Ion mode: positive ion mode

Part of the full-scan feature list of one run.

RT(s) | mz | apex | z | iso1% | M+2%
814 | 780.324 | 1.9e1 | 1 | 60 | -
814 | 223.990 | 1.8e1 | - | - | -
814 | 538.704 | 1.5e1 | - | - | -
815 | 537.192 | 5.5e1 | - | - | -
815 | 639.124 | 3.0e1 | - | - | -
815 | 685.116 | 1.7e1 | - | - | -
815 | 101.011 | 1.3e1 | - | - | -
815 | 687.129 | 1.2e1 | - | - | -
815 | 537.697 | 1.0e1 | - | - | -
815 | 578.200 | 4.6e1 | - | - | -
815 | 484.281 | 4.6e1 | - | - | -
815 | 313.270 | 4.4e1 | - | - | -
815 | 417.236 | 2.4e1 | - | - | -
815 | 473.263 | 1.7e1 | - | - | -
815 | 567.137 | 1.2e1 | - | - | -
815 | 619.127 | 1.1e1 | - | - | -
815 | 117.962 | 1.0e1 | - | - | -
816 | 300.981 | 2.9e1 | - | - | -
816 | 182.965 | 2.6e1 | - | - | -
816 | 165.996 | 9.9e0 | - | - | -
816 | 967.536 | 2.7e1 | - | - | -
816 | 580.215 | 2.6e1 | - | - | -
816 | 443.339 | 1.7e1 | - | - | -
816 | 918.518 | 1.5e1 | - | - | -
816 | 1121.377 | 1.0e1 | - | - | -
817 | 449.276 | 2.1e1 | - | - | -
817 | 713.209 | 2.1e1 | - | - | -
817 | 291.119 | 2.0e1 | - | - | -
817 | 145.956 | 2.0e1 | - | - | -
817 | 1020.466 | 1.4e1 | - | - | -
817 | 665.134 | 1.0e1 | - | - | -
817 | 141.959 | 3.0e1 | - | - | -
817 | 339.289 | 1.5e1 | - | - | -
818 | 510.735 | 1.4e1 | - | - | -
818 | 537.683 | 1.3e1 | - | - | -
818 | 989.519 | 1.2e1 | - | - | -
819 | 536.189 | 4.6e1 | - | - | -
819 | 141.967 | 4.3e1 | - | - | -
819 | 112.518 | 2.5e1 | - | - | -
819 | 712.220 | 1.4e1 | - | - | -
819 | 780.814 | 1.3e1 | - | - | -
820 | 967.550 | 3.4e1 | - | - | -
820 | 512.226 | 2.9e1 | - | - | -
820 | 687.119 | 1.4e1 | - | - | -
820 | 779.306 | 1.0e1 | - | - | -
820 | 1021.458 | 5.1e1 | - | - | -
820 | 917.520 | 3.7e1 | - | - | -
820 | 948.522 | 1.0e1 | - | - | -
820 | 299.985 | 1.0e1 | - | - | -
821 | 579.198 | 1.8e1 | - | - | -
821 | 1018.466 | 1.6e1 | - | - | -
821 | 289.612 | 1.2e1 | - | - | -
821 | 271.097 | 5.4e1 | - | - | -
821 | 145.961 | 1.6e1 | - | - | -
821 | 948.556 | 1.3e1 | - | - | -
821 | 584.480 | 1.1e1 | - | - | -
822 | 511.236 | 5.9e1 | - | - | -
822 | 639.127 | 3.6e1 | - | - | -
822 | 512.723 | 2.1e1 | - | - | -
822 | 101.510 | 1.0e1 | - | - | -
822 | 1023.454 | 3.5e1 | - | - | -
822 | 270.601 | 3.2e1 | - | - | -
822 | 1022.463 | 2.8e1 | - | - | -
822 | 917.506 | 2.7e1 | - | - | -
822 | 947.536 | 2.7e1 | - | - | -
822 | 988.527 | 1.8e1 | - | - | -
822 | 165.996 | 1.3e1 | - | - | -
822 | 1025.464 | 1.3e1 | - | - | -
823 | 336.330 | 6.0e1 | - | - | -
823 | 1022.477 | 3.4e1 | - | - | -
823 | 538.196 | 3.2e1 | - | - | -
823 | 528.333 | 2.3e1 | - | - | -
823 | 1019.464 | 3.2e1 | - | - | -
823 | 562.314 | 1.9e1 | - | - | -
823 | 781.309 | 1.7e1 | - | - | -
823 | 582.203 | 1.4e1 | - | - | -
823 | 241.894 | 1.4e1 | - | - | -
823 | 556.440 | 1.3e1 | - | - | -
824 | 304.977 | 4.8e1 | - | - | -
824 | 624.206 | 1.0e1 | - | - | -
824 | 512.233 | 3.8e1 | - | - | -
824 | 291.114 | 2.4e1 | - | - | -
824 | 243.890 | 2.3e1 | - | - | -
824 | 512.404 | 1.7e1 | - | - | -
825 | 578.204 | 4.1e1 | 1 | 49 | -
825 | 101.073 | 2.4e1 | - | - | -
825 | 713.205 | 1.8e1 | - | - | -
825 | 466.416 | 1.8e1 | - | - | -
825 | 702.544 | 1.5e1 | - | - | -
825 | 712.223 | 1.4e1 | - | - | -
825 | 111.119 | 1.1e1 | - | - | -
825 | 344.005 | 1.0e1 | - | - | -
826 | 580.212 | 2.3e1 | - | - | -
826 | 540.684 | 1.3e1 | - | - | -
826 | 399.308 | 1.3e1 | - | - | -
826 | 417.249 | 5.0e1 | 1 | 18 | -
826 | 263.242 | 1.3e1 | - | - | -
826 | 280.269 | 1.0e1 | - | - | -
827 | 443.350 | 1.1e1 | - | - | -
828 | 570.468 | 1.6e1 | - | - | -
828 | 525.383 | 1.3e1 | - | - | -
829 | 182.970 | 3.1e1 | - | - | -
829 | 270.610 | 1.9e1 | - | - | -
829 | 537.189 | 3.4e1 | - | - | -
829 | 524.373 | 2.9e1 | - | - | -
829 | 270.602 | 2.0e1 | - | - | -
829 | 790.579 | 1.5e1 | - | - | -
830 | 304.981 | 2.9e1 | - | - | -
830 | 511.221 | 1.9e1 | - | - | -
830 | 114.017 | 1.1e1 | - | - | -
831 | 491.182 | 1.5e1 | - | - | -
831 | 100.012 | 2.3e1 | - | - | -
831 | 158.961 | 1.3e1 | - | - | -
831 | 154.971 | 1.3e1 | - | - | -
831 | 363.318 | 1.2e1 | - | - | -
831 | 144.980 | 1.1e1 | - | - | -
832 | 143.962 | 5.2e1 | - | - | -
832 | 537.202 | 2.6e1 | - | - | -
832 | 443.338 | 1.4e1 | - | - | -
832 | 111.521 | 5.6e1 | - | - | -
832 | 182.965 | 3.9e1 | - | - | -
832 | 138.981 | 1.5e1 | - | - | -
833 | 101.012 | 1.1e1 | - | - | -
834 | 113.016 | 2.8e1 | - | - | -
834 | 102.131 | 1.0e1 | - | - | -
834 | 417.242 | 3.2e1 | - | - | -
834 | 154.967 | 1.1e1 | - | - | -
835 | 140.998 | 3.9e1 | - | - | -
835 | 241.896 | 2.5e1 | - | - | -
835 | 408.367 | 2.0e1 | - | - | -
836 | 284.912 | 1.4e1 | - | - | -
836 | 614.487 | 1.2e1 | - | - | -
836 | 184.989 | 5.3e1 | - | - | -
836 | 270.102 | 2.2e1 | - | - | -
836 | 144.990 | 1.3e1 | - | - | -
837 | 142.993 | 2.2e1 | - | - | -
837 | 165.989 | 1.9e1 | - | - | -
838 | 337.278 | 3.5e1 | - | - | -
838 | 223.990 | 2.2e1 | - | - | -
838 | 505.260 | 1.7e1 | - | - | -
838 | 117.965 | 1.1e1 | - | - | -
839 | 112.516 | 2.8e1 | - | - | -
840 | 184.987 | 5.6e1 | - | - | -
840 | 101.511 | 1.3e1 | - | - | -
841 | 263.245 | 1.8e1 | - | - | -
842 | 182.968 | 4.1e1 | - | - | -
842 | 186.986 | 2.9e1 | - | - | -
842 | 100.013 | 2.4e1 | - | - | -
842 | 241.889 | 2.3e1 | - | - | -
842 | 117.959 | 1.0e1 | - | - | -
843 | 352.320 | 3.3e1 | - | - | -
843 | 223.993 | 2.0e1 | - | - | -
843 | 491.175 | 1.3e1 | - | - | -
843 | 243.892 | 4.7e1 | - | - | -
843 | 186.979 | 2.9e1 | - | - | -
843 | 417.252 | 2.5e1 | - | - | -
843 | 313.913 | 1.4e1 | - | - | -
843 | 101.509 | 1.2e1 | - | - | -
844 | 143.963 | 5.7e1 | - | - | -
844 | 140.998 | 3.2e1 | - | - | -
845 | 101.008 | 9.9e0 | - | - | -
845 | 143.964 | 5.8e1 | - | - | -
845 | 243.888 | 3.7e1 | - | - | -
846 | 487.373 | 1.1e1 | - | - | -
846 | 158.964 | 1.1e1 | - | - | -
846 | 185.993 | 1.0e1 | - | - | -
846 | 241.884 | 2.1e1 | - | - | -
847 | 110.021 | 2.3e1 | - | - | -
847 | 702.540 | 1.4e1 | - | - | -
847 | 113.966 | 2.6e1 | - | - | -
847 | 142.992 | 1.9e1 | - | - | -
848 | 165.990 | 1.3e1 | - | - | -
848 | 374.151 | 1.0e1 | - | - | -
848 | 352.329 | 6.0e1 | - | - | -
848 | 186.984 | 2.4e1 | - | - | -
849 | 117.960 | 1.0e1 | - | - | -
849 | 594.601 | 1.0e1 | - | - | -
850 | 338.151 | 1.6e1 | - | - | -
850 | 336.163 | 4.7e1 | - | - | -
850 | 332.153 | 3.2e1 | - | - | -
851 | 333.160 | 3.5e1 | - | - | -
851 | 261.222 | 2.7e1 | - | - | -
851 | 243.216 | 1.4e1 | - | - | -
851 | 109.101 | 1.2e1 | - | - | -
851 | 711.470 | 1.3e1 | - | - | -
851 | 269.082 | 1.0e1 | - | - | -
853 | 115.966 | 3.5e1 | - | - | -
853 | 113.016 | 3.4e1 | - | - | -
853 | 245.892 | 1.8e1 | - | - | -
853 | 482.418 | 1.4e1 | - | - | -
854 | 140.998 | 3.2e1 | - | - | -
854 | 149.027 | 1.1e1 | - | - | -
855 | 552.554 | 1.3e1 | - | - | -
857 | 142.992 | 2.3e1 | - | - | -
857 | 241.893 | 2.1e1 | - | - | -
857 | 711.460 | 1.4e1 | - | - | -
857 | 596.599 | 1.0e1 | - | - | -
857 | 337.278 | 2.4e1 | - | - | -
857 | 144.982 | 1.8e1 | - | - | -
857 | 575.410 | 9.1e0 | - | - | -
